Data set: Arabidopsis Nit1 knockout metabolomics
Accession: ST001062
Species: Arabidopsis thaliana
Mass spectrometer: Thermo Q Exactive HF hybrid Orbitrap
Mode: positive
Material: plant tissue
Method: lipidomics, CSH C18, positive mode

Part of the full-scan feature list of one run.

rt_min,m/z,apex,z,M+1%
4.17,350.255,5.7e5,-,-
4.17,190.629,5.3e5,-,-
4.18,796.584,1.9e6,1,32
4.18,590.485,1.0e6,-,-
4.18,435.361,5.7e5,-,-
4.18,787.477,1.6e6,1,44
4.18,765.505,6.5e5,-,-
4.18,447.348,5.4e5,-,-
4.18,359.316,4.8e5,-,-
4.19,836.627,1.1e6,-,-
4.20,749.520,4.5e6,1,44
4.20,793.559,4.2e6,-,-
4.20,810.539,1.4e6,1,47
4.20,599.505,1.3e6,-,-
4.20,146.864,1.2e6,-,-
4.20,146.868,8.6e5,-,-
4.20,233.190,7.6e5,-,-
4.20,337.274,5.1e6,1,19
4.20,191.884,5.1e6,-,-
4.20,307.227,4.1e6,1,19
4.20,191.890,3.2e6,-,-
4.20,788.546,1.7e6,-,-
4.20,731.512,1.4e6,-,-
4.20,808.558,1.2e6,-,-
4.20,308.295,9.3e5,-,-
4.20,604.493,7.1e5,-,-
4.20,192.140,6.9e5,-,-
4.22,232.120,1.4e6,-,-
4.23,547.472,2.2e6,1,37
4.23,736.514,2.0e6,-,-
4.23,257.211,4.3e6,-,-
4.23,439.379,3.1e6,1,18
4.23,780.945,2.8e6,-,-
4.23,216.096,6.1e5,-,-
4.24,780.155,2.3e6,-,-
4.25,184.074,3.2e6,-,-
4.25,125.000,6.7e5,-,-
4.25,239.153,1.6e6,-,-
4.26,961.589,5.1e6,1,48
4.26,686.477,4.0e6,1,43
4.26,239.161,1.3e6,-,-
4.26,239.405,1.2e6,-,-
4.28,451.358,5.1e6,1,37
4.28,429.373,4.7e6,1,36
4.28,757.524,4.7e6,-,-
4.28,153.368,4.5e6,-,-
4.28,792.968,3.8e6,-,-
4.28,333.243,3.8e6,-,-
4.28,739.512,3.7e6,-,-
4.28,630.508,3.4e6,-,-
4.28,153.372,3.1e6,-,-
4.28,862.642,2.8e6,1,52
4.28,497.312,2.3e6,-,-
4.28,503.374,2.3e6,-,-
4.28,261.222,1.7e6,-,-
4.28,153.619,1.6e6,-,-
4.28,489.357,1.5e6,-,-
4.28,153.622,1.0e6,-,-
4.28,128.062,8.3e5,-,-
4.28,353.269,6.4e5,-,-
4.29,304.213,2.7e6,-,-
4.30,777.543,2.0e6,-,-
4.30,758.528,1.5e6,-,-
4.31,417.315,1.6e6,-,-
4.32,819.572,4.0e6,-,-
4.32,186.377,5.4e5,-,-
4.32,190.629,3.5e6,-,-
4.32,190.634,2.3e6,-,-
4.32,143.373,2.1e6,-,-
4.32,190.880,1.5e6,-,-
4.32,160.076,1.4e6,-,-
4.32,143.620,1.2e6,-,-
4.33,425.802,4.3e6,2,64
4.33,767.485,3.8e6,1,50
4.33,143.369,3.1e6,-,-
4.33,918.615,2.8e6,1,60
4.33,832.608,1.3e6,-,-
4.33,190.885,9.6e5,-,-
4.33,143.624,9.0e5,-,-
4.33,465.262,8.5e5,-,-
4.33,186.373,7.2e5,-,-
4.34,556.458,2.2e6,1,25
4.34,569.436,7.1e5,-,-
4.34,143.877,6.9e5,-,-
4.35,217.089,9.2e5,-,-
4.35,143.873,7.1e5,-,-
4.35,213.137,7.0e5,-,-
4.35,416.389,7.2e5,-,-
4.35,447.348,6.3e5,-,-
4.36,770.561,5.2e6,-,-
4.37,641.515,4.0e6,1,50
4.37,184.624,2.7e6,-,-
4.37,184.629,1.9e6,-,-
4.37,774.565,1.7e6,1,42
4.37,184.874,1.2e6,-,-
4.37,214.102,1.0e6,-,-
4.37,184.880,7.5e5,-,-
4.37,598.492,6.6e5,-,-
4.38,816.517,4.4e6,1,57
4.38,752.523,3.5e6,1,44
4.38,549.489,9.9e5,1,38
4.38,771.564,9.6e5,-,-
4.38,281.165,5.6e5,-,-
4.38,462.147,5.5e5,-,-
4.39,341.306,2.8e6,1,19
4.39,760.487,2.3e6,1,46
4.39,944.632,1.8e6,1,59
4.39,759.503,1.1e6,-,-
4.39,857.516,1.1e6,-,-
4.39,925.533,1.0e6,1,70
4.39,427.379,8.1e5,1,45
4.39,862.573,7.9e5,1,61
4.39,1010.679,7.4e5,1,51
4.39,820.555,6.3e5,1,48
4.39,710.477,6.0e5,-,-
4.39,790.538,4.8e5,1,56
4.39,131.163,1.2e6,-,-
4.39,702.552,8.7e5,-,-
4.39,903.565,6.2e5,1,59
4.40,930.616,2.3e6,1,60
4.40,411.786,1.8e6,2,49
4.40,438.504,1.7e6,1,34
4.40,949.588,1.3e6,1,60
4.40,182.631,7.0e5,-,-
4.40,350.255,5.6e5,-,-
4.40,191.071,5.3e5,-,-
4.40,535.473,5.2e5,-,-
4.40,209.081,5.0e5,-,-
4.40,182.637,4.9e5,-,-
4.41,671.466,2.6e6,1,46
4.41,935.572,2.2e6,1,56
4.41,702.508,9.5e5,1,37
4.41,601.484,8.0e5,-,-
4.41,478.390,6.5e5,-,-
4.41,861.550,5.6e5,-,-
4.41,905.580,2.7e6,1,42
4.41,785.519,2.4e6,1,45
4.41,601.519,1.7e6,1,42
4.41,808.593,1.4e6,1,38
4.41,911.572,1.3e6,1,65
4.41,878.576,1.3e6,1,55
4.41,771.502,1.0e6,1,48
4.41,906.619,1.0e6,1,53
4.42,163.133,1.7e6,-,-
4.42,214.080,1.2e6,-,-
4.42,728.524,6.5e5,1,51
4.43,599.504,3.4e6,-,-
4.43,693.448,1.4e6,-,-
4.43,788.546,8.5e5,-,-
4.43,425.296,7.6e5,2,69
4.44,782.498,7.8e5,-,-
4.45,700.493,4.8e6,1,45
4.45,187.058,5.4e5,-,-
4.45,242.121,5.0e5,-,-
4.46,762.555,5.0e6,1,48
4.46,923.601,3.6e6,1,60
4.46,697.482,3.5e6,1,38
4.46,770.579,3.4e6,1,47
4.46,324.217,3.3e6,1,21
4.46,719.464,2.9e6,1,37
4.46,563.468,2.4e6,1,35
4.46,160.076,2.2e6,1,13
4.46,561.488,1.9e6,1,42
4.46,600.507,1.8e6,-,-
4.46,236.168,1.7e6,-,-
4.46,750.531,1.7e6,1,47
4.46,928.557,1.2e6,1,58
4.46,366.264,1.2e6,1,21
4.46,214.102,1.1e6,-,-
4.46,300.145,9.9e5,-,-
4.46,436.343,9.3e5,1,31
4.46,694.452,7.7e5,-,-
4.46,790.584,7.2e5,-,-
4.46,219.048,6.8e5,-,-
4.46,951.632,5.9e5,1,72
4.46,258.098,5.6e5,-,-
4.46,916.609,5.6e5,-,-
4.46,769.490,5.3e5,1,52
4.46,733.504,5.1e5,1,47
4.46,917.543,4.9e5,1,65
4.46,200.074,6.3e5,-,-
4.46,214.074,5.9e5,-,-
4.46,767.508,5.5e5,-,-
4.47,862.572,4.6e6,1,51
4.47,301.141,9.5e5,-,-
4.47,187.062,7.4e5,-,-
4.48,531.409,2.2e6,1,37
4.48,395.331,1.3e6,1,32
4.49,630.511,1.5e6,1,40
4.49,872.603,2.8e6,1,47
4.49,607.435,6.8e5,1,43
4.50,769.501,4.6e6,1,40
4.50,726.508,2.5e6,1,42
4.50,906.617,1.6e6,1,52
4.50,970.648,9.9e5,1,56
4.50,881.523,9.0e5,1,62
4.50,585.452,6.1e5,1,41
4.50,543.493,5.7e5,1,52
4.50,159.011,5.6e5,-,-
4.51,424.794,1.8e6,2,55
4.51,191.133,5.3e5,-,-
4.51,160.023,4.9e5,-,-
4.51,143.873,4.9e5,-,-
4.51,444.421,9.7e5,1,44
4.51,216.095,9.4e5,-,-
4.51,156.113,8.7e5,-,-
4.52,397.347,2.6e6,1,32
4.52,812.582,1.2e6,1,53
4.52,429.373,1.1e6,1,34
4.52,806.578,8.9e5,1,48
4.52,734.581,8.9e5,1,38
4.52,409.383,6.7e5,1,17
4.53,601.520,4.8e6,1,44
4.53,878.577,3.8e6,1,54
4.53,784.556,3.0e6,1,53
4.53,786.504,1.9e6,1,41
4.53,861.550,1.8e6,1,54
4.53,236.074,8.4e5,-,-
4.53,701.495,8.4e5,-,-
4.53,417.337,6.5e5,-,-
4.53,909.501,5.9e5,1,72
4.53,445.368,5.9e5,1,25
4.53,883.530,5.8e5,-,-
4.54,796.596,5.3e6,1,57
4.54,774.563,7.7e5,-,-
4.55,571.472,4.1e6,1,40
4.55,337.274,3.6e6,1,24
4.55,563.468,2.7e6,1,38
4.55,718.539,1.3e6,1,60
4.55,751.537,7.1e5,-,-
4.55,775.565,6.8e5,-,-
4.56,309.243,3.6e6,1,18
4.56,192.137,2.3e6,-,-
4.56,756.951,1.3e6,-,-
4.56,810.572,6.7e5,-,-
4.56,192.143,1.6e6,-,-
4.56,311.259,1.5e6,-,-
4.56,192.388,1.2e6,-,-
4.56,192.393,6.0e5,-,-
4.57,189.642,1.7e6,-,-
4.58,184.074,4.9e6,-,-
4.58,756.175,2.4e6,2,111
4.58,125.000,1.5e6,-,-
4.59,233.154,2.2e6,-,-
4.59,215.088,7.6e5,-,-
4.61,313.274,4.6e6,1,31
4.61,573.488,4.1e6,1,29
4.61,233.161,1.2e6,-,-
4.61,233.405,1.0e6,-,-
4.61,195.895,4.9e6,-,-
4.61,786.532,3.1e6,1,51
4.63,804.553,4.2e6,1,55
4.63,937.587,3.5e6,1,49
4.63,782.187,1.0e6,-,-
4.63,589.519,7.9e5,-,-
4.63,752.524,4.8e5,-,-
4.63,891.564,1.4e6,-,-
4.63,782.978,9.3e5,-,-
4.64,750.565,1.3e6,1,59
4.65,963.604,2.3e6,1,49
4.65,413.802,1.7e6,-,-
4.65,198.647,5.0e6,2,14
4.65,198.892,3.9e6,-,-
4.65,826.595,3.1e6,1,63
4.65,198.898,2.4e6,-,-
4.65,806.532,1.9e6,1,75
4.65,339.290,1.4e6,-,-
4.65,199.143,1.0e6,-,-
4.66,599.502,1.4e6,-,-
4.67,153.872,9.9e5,-,-
4.67,821.589,3.9e6,-,-
4.67,777.555,3.4e6,1,39
4.67,795.669,2.6e6,-,-
4.67,137.369,2.0e6,-,-
4.67,184.629,1.4e6,-,-
4.67,137.373,1.3e6,-,-
4.67,632.526,1.3e6,-,-
4.67,767.562,1.1e6,-,-
4.67,815.508,1.0e6,-,-
4.67,184.634,1.0e6,-,-
4.67,892.567,9.8e5,-,-
4.67,311.259,9.7e5,-,-
4.67,137.620,7.4e5,-,-
4.67,732.518,6.9e5,-,-
4.67,186.140,6.1e5,-,-
4.67,184.880,5.9e5,-,-
4.67,153.876,5.5e5,-,-
4.68,743.485,2.5e6,-,-
4.68,186.135,1.2e6,-,-
4.69,179.139,9.6e5,-,-
4.69,919.560,9.2e5,-,-
4.69,601.519,7.7e5,-,-
4.69,790.559,6.4e5,-,-
4.70,214.102,1.0e6,-,-
4.70,436.343,5.3e5,-,-
4.70,171.149,5.0e5,-,-
4.71,852.611,5.7e5,-,-
4.72,178.624,5.3e6,2,11
4.72,573.488,4.2e6,1,38
4.72,178.629,3.5e6,-,-
4.72,178.874,2.3e6,-,-
4.72,736.491,2.1e6,1,52
4.72,864.619,1.8e6,1,56
4.72,792.571,1.7e6,1,47
4.72,769.501,1.4e6,1,48
4.72,178.879,1.4e6,-,-
4.72,874.641,1.1e6,-,-
4.72,920.631,8.5e5,1,61
4.72,202.143,8.1e5,-,-
4.72,143.873,7.9e5,-,-
4.72,429.373,7.2e5,-,-
4.72,801.612,5.9e5,-,-
4.72,781.559,5.4e5,-,-
4.72,681.472,5.4e5,-,-
4.72,714.855,5.2e5,-,-
4.72,143.877,4.9e5,-,-
4.72,728.524,4.8e6,1,48
4.72,191.133,8.5e5,-,-
4.72,191.138,5.6e5,-,-
4.72,944.647,5.3e5,-,-
4.74,236.074,1.2e6,-,-
4.74,233.112,6.9e5,-,-
4.74,160.023,5.7e5,-,-
4.75,185.127,3.5e6,2,13
4.75,185.133,2.4e6,-,-
4.75,754.539,2.1e6,1,54
4.75,599.503,2.0e6,1,37
4.75,706.539,1.8e6,1,43
4.75,185.378,1.7e6,-,-
4.75,185.384,1.0e6,-,-
4.75,643.528,7.3e5,-,-
4.75,644.535,6.3e5,-,-
4.76,569.436,3.0e6,1,49
4.76,860.603,9.1e5,1,52
4.76,989.619,2.4e6,1,49
4.76,854.576,1.8e6,1,61
4.76,837.550,1.2e6,-,-
4.76,907.559,5.3e5,1,39
4.77,578.520,1.3e6,1,28
4.78,762.505,2.6e6,1,42
4.78,641.515,1.7e6,1,48
4.78,799.534,9.4e5,-,-
4.79,923.517,1.8e6,1,67
4.79,760.594,1.4e6,1,59
4.79,478.390,6.1e5,1,32
4.79,461.363,6.0e5,1,40
4.79,848.625,5.8e5,1,55
4.79,903.564,1.9e6,1,62
4.79,236.168,1.7e6,-,-
4.79,156.113,8.3e5,-,-
4.79,937.587,5.0e5,1,84
4.80,909.539,1.5e6,1,80
4.80,887.570,9.9e5,1,58
4.80,436.343,8.1e5,-,-
4.80,216.095,7.8e5,-,-
4.81,324.217,3.2e6,1,21
4.81,673.482,1.9e6,1,36
4.81,214.078,1.1e6,-,-
4.81,366.264,1.1e6,-,-
4.81,773.518,1.0e6,1,55
4.81,395.368,8.5e5,-,-
4.81,713.496,5.8e5,-,-
4.81,892.608,5.7e5,1,46
4.81,787.534,3.5e6,1,52
4.81,695.464,2.1e6,1,36
4.81,603.501,5.6e5,-,-
4.82,905.508,4.0e6,1,76
4.82,722.556,2.1e6,1,49
4.82,864.589,2.0e6,1,51
4.82,603.535,1.0e6,1,44
4.82,880.593,8.8e5,1,38
4.82,717.446,5.5e5,1,37
4.82,724.491,5.2e5,1,43
4.83,883.539,1.7e6,1,66
4.83,301.141,1.1e6,1,23
4.83,300.145,9.8e5,-,-
4.83,920.562,4.9e5,1,61
4.84,735.565,1.7e6,1,19
4.84,750.523,5.7e5,1,14
4.84,131.162,1.2e6,-,-
4.84,214.106,5.2e5,-,-
4.86,745.500,4.7e6,1,45
4.86,766.538,4.2e6,1,47
4.86,908.632,1.9e6,1,59
4.86,392.288,1.8e6,1,17
4.86,913.588,1.6e6,1,50
4.86,749.518,1.3e6,-,-
4.86,192.639,9.4e5,-,-
4.86,793.561,8.4e5,-,-
4.86,192.645,5.7e5,-,-
4.86,732.632,5.3e5,-,-
4.86,205.086,5.2e6,1,16
4.86,214.080,1.3e6,-,-
4.87,214.102,1.1e6,-,-
4.87,217.089,9.6e5,-,-
4.87,200.074,7.1e5,-,-
4.87,350.255,5.4e5,-,-
4.88,425.802,1.9e6,2,59
4.88,613.267,1.5e6,1,34
4.88,869.544,5.1e5,-,-
